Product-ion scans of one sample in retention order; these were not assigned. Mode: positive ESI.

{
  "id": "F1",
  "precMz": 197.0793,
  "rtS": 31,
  "mz": [197.079,195.121,189.002,179.070,178.085,165.056,164.035,159.050,154.087,151.088,136.930,134.091,108.074,98.983],
  "intensity": [100,10,12,12,18,15,13,9,19,11,16,16,10,16]
}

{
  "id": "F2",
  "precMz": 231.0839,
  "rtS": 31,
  "mz": [231.084,215.085,215.058,187.047,186.144,185.080,181.129,177.056,171.041,155.036,153.092,152.060,142.081,99.080],
  "intensity": [100,8,8,9,8,8,9,10,7,9,8,8,9,8]
}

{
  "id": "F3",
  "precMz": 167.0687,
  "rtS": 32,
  "mz": [167.068,149.061,131.049,121.083,120.081,120.048,107.083,107.055,106.064,104.055,103.054,102.968,87.047,84.956],
  "intensity": [14,3,7,8,100,1,1,2,1,1,3,1,1,1]
}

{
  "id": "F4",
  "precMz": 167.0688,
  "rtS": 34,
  "mz": [167.069,149.055,131.050,125.985,124.041,123.051,121.084,120.137,120.081,120.040,109.057,107.048,103.055,84.965],
  "intensity": [55,6,6,4,4,3,14,4,100,3,4,4,4,5]
}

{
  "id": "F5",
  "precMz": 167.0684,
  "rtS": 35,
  "mz": [167.069,160.070,159.050,151.096,134.039,133.032,127.029,126.029,124.029,123.079,121.082,120.081,105.043,84.961],
  "intensity": [87,6,8,5,5,6,9,7,5,6,17,100,5,9]
}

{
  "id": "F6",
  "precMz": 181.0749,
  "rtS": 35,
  "mz": [181.075,177.040,175.118,163.963,163.075,160.064,157.017,148.167,138.067,126.043,121.039,115.039,99.045,84.047],
  "intensity": [100,8,8,6,16,6,6,6,17,6,7,8,8,7]
}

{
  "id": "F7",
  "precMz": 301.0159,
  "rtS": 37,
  "mz": [301.019,299.140,233.052,223.062,222.064,221.060,219.051,204.034,187.095,186.090,185.081,184.080,169.066,157.081],
  "intensity": [8,5,5,13,16,100,10,9,9,46,12,4,7,4]
}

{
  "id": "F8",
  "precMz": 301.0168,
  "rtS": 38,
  "mz": [301.015,224.055,223.056,222.064,221.057,219.039,204.032,203.087,187.098,186.091,185.081,169.063,108.066,107.058],
  "intensity": [14,3,20,21,100,5,7,5,4,23,14,6,3,4]
}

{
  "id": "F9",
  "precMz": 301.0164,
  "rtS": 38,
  "mz": [301.016,299.110,223.052,222.060,221.061,219.044,205.040,204.036,187.093,186.090,185.082,184.077,157.076,108.069],
  "intensity": [18,6,18,11,100,6,3,8,5,61,32,4,3,7]
}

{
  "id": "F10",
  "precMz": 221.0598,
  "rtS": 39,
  "mz": [221.060,205.111,205.041,204.041,203.092,187.088,186.114,186.088,185.125,185.079,185.056,121.065,111.045,85.030],
  "intensity": [100,6,11,6,9,10,7,16,6,40,8,7,11,8]
}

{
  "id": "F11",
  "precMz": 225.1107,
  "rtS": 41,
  "mz": [225.109,204.048,197.035,183.098,181.149,167.140,167.066,166.084,165.053,162.087,161.101,154.938,145.062,111.077],
  "intensity": [100,6,6,5,7,5,6,5,7,8,5,8,7,9]
}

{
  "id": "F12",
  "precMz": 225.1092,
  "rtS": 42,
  "mz": [225.111,207.115,201.062,187.091,185.992,181.144,178.078,155.116,155.062,139.032,137.035,137.016,99.044,85.027],
  "intensity": [100,5,5,4,4,7,5,4,5,5,6,4,9,4]
}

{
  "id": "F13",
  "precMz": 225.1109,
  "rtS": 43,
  "mz": [225.110,206.055,203.034,197.081,187.095,181.150,176.068,174.053,164.103,154.078,148.101,139.073,128.117,125.094],
  "intensity": [100,5,4,5,3,5,4,4,3,3,4,3,3,4]
}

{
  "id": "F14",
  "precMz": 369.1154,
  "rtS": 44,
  "mz": [369.117,367.217,367.159,349.005,237.077,215.050,211.099,206.060,195.066,185.045,181.083,165.061,127.035,85.067],
  "intensity": [100,12,17,11,9,10,14,20,19,12,15,10,13,11]
}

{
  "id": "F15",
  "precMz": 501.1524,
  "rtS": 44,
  "mz": [501.158,498.155,381.085,343.096,340.155,300.080,283.046,269.017,267.038,253.115,211.055,210.023,169.075,158.084],
  "intensity": [100,9,7,9,6,6,7,8,6,15,7,6,6,8]
}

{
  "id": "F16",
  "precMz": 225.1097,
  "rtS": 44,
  "mz": [225.111,208.101,206.121,206.054,193.069,190.143,187.025,180.084,179.126,179.073,172.940,165.097,122.101,95.086],
  "intensity": [100,5,5,5,7,8,5,5,5,8,4,5,13,5]
}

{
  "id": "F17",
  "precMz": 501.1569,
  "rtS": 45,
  "mz": [501.154,441.120,369.148,299.076,299.045,284.117,266.070,258.127,253.119,246.057,243.121,227.116,220.022,187.134],
  "intensity": [100,9,10,11,12,14,9,12,19,13,9,9,9,10]
}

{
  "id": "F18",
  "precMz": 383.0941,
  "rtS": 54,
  "mz": [383.097,375.189,336.663,292.091,243.083,225.107,223.096,207.079,200.083,183.100,181.052,169.052,110.070,87.043],
  "intensity": [100,6,6,6,7,30,9,5,7,32,5,5,6,6]
}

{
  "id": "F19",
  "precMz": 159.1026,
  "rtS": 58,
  "mz": [159.102,157.079,156.034,142.098,141.092,128.950,123.079,120.045,106.993,99.082,97.064,95.084,85.061,81.071],
  "intensity": [16,3,3,9,100,6,8,3,7,6,53,6,2,6]
}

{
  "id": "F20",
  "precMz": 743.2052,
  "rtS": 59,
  "mz": [474.065,453.986,425.181,420.996,388.979,385.193,385.106,384.096,383.091,381.138,324.149,199.065,197.049,156.067],
  "intensity": [5,5,6,5,5,6,10,30,100,5,7,6,6,10]
}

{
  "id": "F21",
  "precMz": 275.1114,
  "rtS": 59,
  "mz": [275.110,259.113,257.139,231.136,223.015,217.103,213.071,203.042,181.087,179.138,176.080,170.123,136.933,123.081],
  "intensity": [100,7,4,4,5,4,6,6,5,4,6,4,4,5]
}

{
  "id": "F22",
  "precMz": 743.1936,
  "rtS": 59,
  "mz": [642.903,451.997,432.101,412.052,401.108,384.101,383.095,361.142,353.005,301.068,221.046,205.045,181.091,180.065],
  "intensity": [8,7,8,8,7,48,100,7,7,9,15,8,7,7]
}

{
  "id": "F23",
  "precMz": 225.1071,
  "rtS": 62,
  "mz": [225.110,209.081,199.075,197.087,194.046,191.068,180.096,162.033,155.070,145.101,145.026,136.929,127.108,90.055],
  "intensity": [100,7,9,11,6,7,6,7,10,10,7,11,6,7]
}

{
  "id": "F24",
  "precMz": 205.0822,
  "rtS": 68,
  "mz": [205.083,203.044,194.087,193.060,188.071,177.071,169.087,159.132,151.027,149.051,147.040,143.017,135.106,118.067],
  "intensity": [100,8,7,9,21,8,56,9,9,10,26,8,7,9]
}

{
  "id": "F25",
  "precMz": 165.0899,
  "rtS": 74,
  "mz": [165.091,153.050,149.116,148.100,137.093,137.062,133.024,132.965,131.020,123.081,120.084,119.003,118.048,84.959],
  "intensity": [46,8,7,7,7,7,7,11,11,100,7,8,11,13]
}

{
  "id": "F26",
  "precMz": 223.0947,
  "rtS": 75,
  "mz": [223.097,207.099,196.003,195.128,186.046,181.040,177.027,172.018,161.060,146.089,144.983,144.113,116.983,113.066],
  "intensity": [100,4,3,3,4,4,4,3,4,3,3,3,3,3]
}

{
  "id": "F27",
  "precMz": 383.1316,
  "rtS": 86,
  "mz": [383.136,381.191,300.036,239.057,227.096,223.094,221.080,220.069,193.076,183.099,181.088,165.092,164.070,83.047],
  "intensity": [100,13,9,13,13,61,12,12,13,22,13,13,8,10]
}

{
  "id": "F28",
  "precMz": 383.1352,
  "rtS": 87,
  "mz": [383.132,345.210,327.077,284.106,250.066,223.091,221.066,215.177,185.114,184.075,183.099,161.035,135.083,127.038],
  "intensity": [100,6,8,9,10,28,6,7,6,8,11,6,6,9]
}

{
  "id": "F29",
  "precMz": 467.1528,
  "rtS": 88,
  "mz": [467.156,341.051,283.159,269.148,269.110,267.118,266.111,265.113,263.158,226.116,225.105,223.095,173.088,123.047],
  "intensity": [100,8,9,8,18,36,8,16,8,8,10,21,9,8]
}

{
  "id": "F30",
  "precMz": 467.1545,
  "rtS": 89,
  "mz": [467.152,309.070,279.061,269.141,267.163,267.117,265.140,265.113,237.091,225.105,223.094,180.073,137.055,131.000],
  "intensity": [100,8,9,15,21,22,11,36,8,23,13,9,10,9]
}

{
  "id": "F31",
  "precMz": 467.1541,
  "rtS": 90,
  "mz": [467.152,446.268,430.528,307.045,269.132,267.115,267.081,266.115,265.108,252.078,225.112,223.097,197.053,155.069],
  "intensity": [100,9,7,8,12,23,13,7,23,7,11,25,9,12]
}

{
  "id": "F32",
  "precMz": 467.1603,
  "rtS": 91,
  "mz": [467.154,465.110,413.070,376.972,298.145,297.125,269.142,268.125,267.127,267.087,255.124,229.118,213.070,109.029],
  "intensity": [100,8,7,5,7,7,11,10,16,7,8,6,8,6]
}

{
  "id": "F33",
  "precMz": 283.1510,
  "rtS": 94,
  "mz": [283.150,281.106,277.075,265.145,257.069,257.036,223.078,182.024,164.047,160.023,153.094,133.085,130.080,98.024],
  "intensity": [100,4,5,6,4,4,5,4,4,4,4,6,4,4]
}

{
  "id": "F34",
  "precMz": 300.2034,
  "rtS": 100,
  "mz": [284.177,283.174,281.134,275.074,267.153,239.156,223.093,177.115,168.058,165.095,157.051,137.060,133.084,89.059],
  "intensity": [28,100,17,6,6,7,6,7,6,6,6,39,36,24]
}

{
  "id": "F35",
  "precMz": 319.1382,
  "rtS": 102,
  "mz": [319.137,305.084,273.101,261.131,244.080,241.072,217.074,199.027,196.088,177.129,159.072,155.103,153.094,152.045],
  "intensity": [100,3,3,11,3,3,4,3,3,3,3,3,2,3]
}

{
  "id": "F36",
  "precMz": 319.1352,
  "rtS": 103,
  "mz": [319.138,317.214,313.169,301.183,273.118,267.153,261.133,249.054,247.129,237.084,185.117,171.076,132.075,95.050],
  "intensity": [100,3,3,3,3,3,16,3,6,4,3,5,3,3]
}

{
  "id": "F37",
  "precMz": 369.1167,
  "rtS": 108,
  "mz": [369.118,367.147,352.197,340.002,298.044,250.115,236.060,219.061,211.104,209.053,185.083,145.053,137.058,128.066],
  "intensity": [100,15,7,13,7,9,7,10,8,9,14,6,7,9]
}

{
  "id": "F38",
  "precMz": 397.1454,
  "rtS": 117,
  "mz": [397.149,395.133,363.148,331.135,249.044,238.056,228.115,219.060,213.106,210.083,209.080,205.080,169.091,167.067],
  "intensity": [100,16,7,5,9,5,5,6,9,10,55,5,6,24]
}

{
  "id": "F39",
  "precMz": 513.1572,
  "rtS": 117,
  "mz": [513.160,511.240,446.149,413.130,329.083,295.119,283.152,269.103,255.122,252.133,251.127,197.053,161.052,115.038],
  "intensity": [100,13,17,12,19,11,16,10,10,10,42,10,12,13]
}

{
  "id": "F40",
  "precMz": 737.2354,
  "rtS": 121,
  "mz": [517.118,501.161,500.153,499.653,499.154,498.652,498.149,259.065,238.061,232.056,227.090,185.081,153.058,85.028],
  "intensity": [7,10,8,5,23,48,100,6,4,4,4,15,4,4]
}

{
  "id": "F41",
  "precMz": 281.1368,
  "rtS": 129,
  "mz": [281.136,279.105,277.037,265.143,245.115,231.068,220.076,202.069,197.048,193.081,153.054,151.040,143.106,99.059],
  "intensity": [100,6,6,10,6,5,5,5,6,6,5,5,4,5]
}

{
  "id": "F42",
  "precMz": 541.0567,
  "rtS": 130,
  "mz": [539.172,316.862,284.152,283.150,283.118,281.134,273.030,272.034,271.033,270.142,269.175,269.138,156.011,115.018],
  "intensity": [6,3,4,16,11,12,10,13,100,3,4,9,30,3]
}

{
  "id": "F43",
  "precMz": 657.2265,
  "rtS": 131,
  "mz": [409.180,399.201,395.169,385.230,385.194,273.030,272.034,271.032,219.136,207.137,175.106,157.016,156.011,79.055],
  "intensity": [3,3,3,3,4,8,21,100,3,7,4,4,43,3]
}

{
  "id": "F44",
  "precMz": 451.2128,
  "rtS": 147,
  "mz": [451.215,449.226,393.215,391.113,347.145,343.146,329.142,281.079,279.121,267.155,265.142,255.069,212.098,209.112],
  "intensity": [100,5,7,8,4,4,6,6,4,21,5,4,4,5]
}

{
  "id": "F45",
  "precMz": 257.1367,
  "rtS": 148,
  "mz": [257.135,248.178,241.141,240.140,240.093,224.116,215.108,205.125,193.123,181.121,179.063,123.077,120.083,111.082],
  "intensity": [100,11,9,9,10,11,12,13,10,9,10,15,11,8]
}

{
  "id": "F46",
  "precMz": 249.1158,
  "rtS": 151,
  "mz": [249.113,233.070,205.093,204.068,195.105,191.104,189.042,173.057,171.082,170.071,157.063,137.061,135.053,128.066],
  "intensity": [100,7,6,5,5,7,5,6,7,5,6,5,8,6]
}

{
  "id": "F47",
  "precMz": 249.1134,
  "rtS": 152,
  "mz": [249.113,218.099,204.077,203.066,190.059,187.074,175.075,173.057,171.080,161.097,159.079,157.065,141.068,129.069],
  "intensity": [100,6,20,9,5,16,5,5,8,7,22,8,8,12]
}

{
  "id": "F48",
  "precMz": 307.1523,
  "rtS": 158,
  "mz": [307.154,305.137,299.056,289.137,266.176,223.093,191.120,153.091,151.052,149.098,147.085,136.066,111.045,107.049],
  "intensity": [100,9,6,9,11,9,7,9,7,7,6,6,5,6]
}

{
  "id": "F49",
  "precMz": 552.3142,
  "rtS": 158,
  "mz": [552.317,550.234,323.149,307.151,293.134,284.159,283.153,269.161,268.087,249.111,181.051,156.077,110.072,86.094],
  "intensity": [100,16,12,26,25,16,11,14,15,12,21,22,13,11]
}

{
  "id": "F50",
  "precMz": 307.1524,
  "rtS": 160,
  "mz": [307.153,305.140,290.145,287.163,260.020,244.194,223.089,207.135,179.023,169.052,159.067,125.063,123.078,95.049],
  "intensity": [100,7,5,4,3,4,3,4,4,3,3,3,3,4]
}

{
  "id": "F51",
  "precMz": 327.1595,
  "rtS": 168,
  "mz": [327.162,325.198,325.164,295.134,291.105,189.090,181.049,163.076,145.065,141.091,138.063,137.059,135.082,133.065],
  "intensity": [78,31,17,53,9,12,10,80,12,9,19,100,9,56]
}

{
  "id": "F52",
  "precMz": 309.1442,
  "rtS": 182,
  "mz": [309.146,307.152,293.138,292.142,291.135,246.128,233.166,213.127,171.121,125.064,123.086,123.040,121.040,99.082],
  "intensity": [41,26,5,15,100,4,4,4,4,8,5,5,4,8]
}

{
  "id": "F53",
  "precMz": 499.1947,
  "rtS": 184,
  "mz": [499.193,497.265,497.176,496.687,496.219,496.180,471.249,460.269,403.171,345.106,204.070,181.050,156.036,155.109],
  "intensity": [100,8,3,3,2,5,5,3,2,2,3,8,2,3]
}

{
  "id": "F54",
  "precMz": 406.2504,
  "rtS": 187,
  "mz": [404.171,389.195,293.088,281.123,221.138,211.097,203.062,191.071,181.048,177.110,155.101,146.096,133.085,89.059],
  "intensity": [19,24,18,19,33,21,20,25,30,37,45,22,100,79]
}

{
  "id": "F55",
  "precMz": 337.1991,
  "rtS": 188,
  "mz": [337.200,335.178,319.285,257.121,249.124,232.160,227.107,225.132,195.134,164.086,153.090,146.057,125.096,95.049],
  "intensity": [100,10,5,5,6,5,5,6,5,6,5,5,6,6]
}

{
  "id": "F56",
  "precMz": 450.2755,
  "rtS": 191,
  "mz": [243.155,221.139,181.051,177.115,155.100,146.094,142.094,134.092,133.087,124.080,102.068,90.061,89.060,80.053],
  "intensity": [12,31,15,53,38,16,22,16,93,26,28,15,100,15]
}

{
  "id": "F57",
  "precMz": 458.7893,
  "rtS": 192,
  "mz": [457.231,457.146,243.161,221.141,210.115,199.123,188.105,177.113,166.090,155.098,144.078,133.085,90.063,89.060],
  "intensity": [69,20,25,24,53,30,25,73,61,40,61,78,19,100]
}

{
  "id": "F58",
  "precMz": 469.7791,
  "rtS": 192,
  "mz": [468.262,467.256,461.269,450.271,267.157,232.131,210.113,188.105,177.115,166.091,144.078,133.085,124.082,89.060],
  "intensity": [29,100,45,14,13,24,24,23,24,13,20,34,10,42]
}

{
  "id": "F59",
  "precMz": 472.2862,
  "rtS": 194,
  "mz": [470.279,469.745,469.258,243.151,221.137,199.127,179.069,177.112,153.092,146.093,133.087,102.067,89.059,87.045],
  "intensity": [36,23,34,23,35,37,17,45,15,21,78,29,100,22]
}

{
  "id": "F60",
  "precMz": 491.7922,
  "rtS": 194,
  "mz": [483.805,483.773,483.271,480.797,472.292,265.164,232.131,188.103,177.113,166.091,144.078,133.087,124.081,89.060],
  "intensity": [26,41,80,27,46,40,27,78,76,51,88,87,25,100]
}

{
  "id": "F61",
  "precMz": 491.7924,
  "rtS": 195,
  "mz": [483.780,483.276,481.300,480.791,254.144,243.152,232.127,221.146,188.103,177.112,166.091,144.078,133.085,89.059],
  "intensity": [37,49,31,31,49,31,47,31,49,50,55,41,100,81]
}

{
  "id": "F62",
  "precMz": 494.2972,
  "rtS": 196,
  "mz": [492.262,492.222,491.260,483.279,267.158,199.125,190.116,188.106,177.115,146.098,137.095,133.086,102.068,89.059],
  "intensity": [10,11,33,16,14,10,13,10,47,16,11,100,10,39]
}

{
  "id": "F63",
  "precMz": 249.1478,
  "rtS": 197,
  "mz": [249.145,229.094,219.095,192.028,191.060,189.113,169.074,167.108,153.021,151.100,150.092,145.100,122.069,109.031],
  "intensity": [100,4,5,5,5,4,6,8,5,5,4,5,5,6]
}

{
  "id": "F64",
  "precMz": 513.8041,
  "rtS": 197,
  "mz": [513.805,511.325,511.283,505.292,254.146,249.149,232.129,210.115,188.103,177.114,166.091,144.078,133.087,89.060],
  "intensity": [68,37,37,100,67,52,69,54,57,52,41,37,77,50]
}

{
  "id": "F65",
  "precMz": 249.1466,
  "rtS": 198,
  "mz": [249.146,247.081,239.108,231.053,209.019,191.103,179.022,173.092,165.079,164.059,156.061,154.939,109.055,98.972],
  "intensity": [100,6,5,3,5,3,3,4,4,4,4,3,3,5]
}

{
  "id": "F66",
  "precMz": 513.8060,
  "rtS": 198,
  "mz": [513.800,511.313,511.271,505.801,505.295,298.172,277.145,211.173,199.130,177.113,155.103,151.035,133.087,89.061],
  "intensity": [51,47,51,50,43,30,26,26,24,60,52,35,100,46]
}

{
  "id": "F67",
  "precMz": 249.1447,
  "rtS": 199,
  "mz": [249.148,247.206,231.121,230.083,221.180,214.120,212.092,192.033,191.016,189.046,164.028,159.105,135.117,99.079],
  "intensity": [100,5,7,6,5,5,8,8,5,7,7,6,5,6]
}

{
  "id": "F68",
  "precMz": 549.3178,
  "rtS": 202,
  "mz": [545.797,538.835,265.166,254.145,232.129,221.142,210.118,188.103,177.112,166.087,144.077,133.087,124.082,89.058],
  "intensity": [17,20,17,23,25,21,25,58,75,24,30,100,21,72]
}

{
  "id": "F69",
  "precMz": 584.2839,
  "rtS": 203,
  "mz": [584.283,582.696,582.323,581.800,581.356,581.260,358.146,313.112,268.079,185.076,184.074,161.059,151.032,124.998],
  "intensity": [49,3,59,3,24,4,3,3,5,8,100,3,3,7]
}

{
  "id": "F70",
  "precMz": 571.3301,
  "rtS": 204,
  "mz": [569.291,349.191,243.150,221.140,210.118,199.123,188.100,185.077,184.074,177.112,166.090,133.087,125.000,89.059],
  "intensity": [6,5,8,6,12,5,6,10,100,20,9,23,12,19]
}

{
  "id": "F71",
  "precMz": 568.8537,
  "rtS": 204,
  "mz": [567.298,566.303,221.143,210.115,199.126,188.100,185.075,184.074,177.113,175.093,166.090,133.085,89.059,86.097],
  "intensity": [34,6,6,8,5,6,4,100,11,4,9,15,10,4]
}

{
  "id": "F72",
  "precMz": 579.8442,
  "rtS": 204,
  "mz": [579.842,577.328,571.830,571.332,339.122,265.162,243.120,184.076,177.113,167.103,166.088,134.086,133.086,89.061],
  "intensity": [70,18,57,45,22,19,18,100,35,20,31,21,39,28]
}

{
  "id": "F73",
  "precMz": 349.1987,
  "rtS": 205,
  "mz": [349.199,347.180,333.198,313.158,288.158,285.113,213.127,205.011,186.067,171.065,169.124,164.101,125.021,123.082],
  "intensity": [100,6,3,5,3,3,4,4,3,3,4,3,2,3]
}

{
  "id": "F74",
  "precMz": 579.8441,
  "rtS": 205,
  "mz": [579.848,578.340,572.332,571.328,568.857,353.159,349.197,254.139,243.153,221.137,184.073,177.112,133.085,89.059],
  "intensity": [23,19,20,33,19,23,23,18,28,22,55,36,100,46]
}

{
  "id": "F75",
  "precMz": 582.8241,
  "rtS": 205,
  "mz": [582.820,581.302,580.324,579.842,579.348,571.331,267.159,199.125,184.075,177.145,177.111,144.080,133.088,89.059],
  "intensity": [69,29,21,24,23,31,25,31,100,15,52,20,42,45]
}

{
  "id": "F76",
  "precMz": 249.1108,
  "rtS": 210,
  "mz": [249.111,232.190,231.100,199.033,197.102,187.084,187.027,162.037,153.200,150.063,142.076,141.033,109.066,83.089],
  "intensity": [100,6,7,9,7,8,7,7,7,8,7,6,6,7]
}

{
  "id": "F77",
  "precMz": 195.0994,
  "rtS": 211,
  "mz": [195.101,181.086,179.104,176.152,172.977,172.039,168.098,149.096,136.081,135.044,134.099,96.046,87.042],
  "intensity": [100,9,8,11,5,8,9,8,6,7,6,8,9]
}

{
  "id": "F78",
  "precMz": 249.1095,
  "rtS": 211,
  "mz": [249.111,247.072,239.113,213.099,189.131,183.070,171.085,170.060,166.063,148.086,133.059,123.083,121.069,85.062],
  "intensity": [100,15,8,14,7,7,7,8,7,7,6,7,9,10]
}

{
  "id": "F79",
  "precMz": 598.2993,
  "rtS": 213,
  "mz": [598.299,596.342,596.269,595.341,595.240,577.326,335.193,249.035,185.077,184.074,181.056,167.071,143.107,125.001],
  "intensity": [69,5,2,14,2,2,2,2,11,100,2,3,3,3]
}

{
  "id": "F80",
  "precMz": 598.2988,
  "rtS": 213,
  "mz": [598.300,596.352,596.283,596.232,595.342,428.210,210.089,185.076,184.074,181.048,167.072,153.089,125.004,86.096],
  "intensity": [100,4,2,1,5,1,1,5,89,1,1,1,2,1]
}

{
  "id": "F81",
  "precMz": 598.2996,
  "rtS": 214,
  "mz": [598.298,596.350,596.254,595.404,595.350,595.267,428.204,299.113,267.159,186.078,185.078,184.074,124.999,86.094],
  "intensity": [100,3,1,1,11,2,1,2,1,2,7,93,6,1]
}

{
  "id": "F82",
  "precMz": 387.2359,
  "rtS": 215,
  "mz": [387.236,385.221,369.226,369.133,337.110,333.200,327.097,319.097,307.102,277.094,259.090,227.127,199.078,151.076],
  "intensity": [100,8,5,12,11,8,4,5,5,5,6,6,5,4]
}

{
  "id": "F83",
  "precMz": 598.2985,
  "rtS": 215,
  "mz": [598.299,596.355,596.253,595.358,595.324,484.266,309.165,186.076,185.077,184.073,183.041,167.072,126.004,125.000],
  "intensity": [83,5,2,7,7,2,2,2,8,100,2,2,2,5]
}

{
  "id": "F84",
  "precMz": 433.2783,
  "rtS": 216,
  "mz": [433.275,431.234,417.267,417.229,416.232,347.222,287.154,277.147,237.117,235.109,177.116,161.025,119.089,116.078],
  "intensity": [100,11,2,2,2,3,6,2,4,3,3,3,2,3]
}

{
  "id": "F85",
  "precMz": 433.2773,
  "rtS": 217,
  "mz": [433.277,431.226,415.176,398.136,377.207,287.148,277.149,262.125,245.071,233.115,167.117,165.094,125.095,109.066],
  "intensity": [100,9,2,3,2,6,2,2,2,3,2,2,3,2]
}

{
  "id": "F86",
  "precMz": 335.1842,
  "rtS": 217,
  "mz": [335.185,333.196,333.170,275.061,237.107,209.126,208.093,195.084,184.089,159.119,147.126,137.097,125.097,111.081],
  "intensity": [100,7,5,3,5,4,3,3,4,3,3,3,4,3]
}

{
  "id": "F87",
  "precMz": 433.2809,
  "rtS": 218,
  "mz": [433.278,431.261,431.214,419.227,415.233,413.194,399.197,397.230,335.181,249.147,168.056,151.113,133.103,125.060],
  "intensity": [100,5,8,3,6,4,4,4,4,5,3,4,4,3]
}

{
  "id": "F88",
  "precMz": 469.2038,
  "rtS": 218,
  "mz": [469.207,467.262,467.220,432.236,385.230,335.178,325.169,317.145,283.163,275.203,235.135,227.136,207.102,157.093],
  "intensity": [94,100,38,14,14,14,14,14,15,14,14,16,12,16]
}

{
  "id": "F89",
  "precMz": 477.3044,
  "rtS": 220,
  "mz": [477.304,475.267,475.241,461.248,425.266,401.129,265.164,253.074,251.154,153.089,153.053,151.074,143.078,117.068],
  "intensity": [100,11,13,9,6,6,6,5,8,10,8,10,7,9]
}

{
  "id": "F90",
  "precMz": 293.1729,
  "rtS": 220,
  "mz": [293.175,275.205,259.169,250.158,247.169,209.118,206.150,189.131,141.091,137.097,125.094,123.081,107.085,99.080],
  "intensity": [100,13,9,12,20,17,8,12,8,9,20,7,10,7]
}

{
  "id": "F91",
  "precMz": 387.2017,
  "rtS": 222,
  "mz": [387.200,385.203,355.116,323.095,269.072,217.135,181.050,180.079,175.101,161.096,148.114,139.075,125.095,107.088],
  "intensity": [100,21,15,13,13,12,15,27,14,17,12,13,34,13]
}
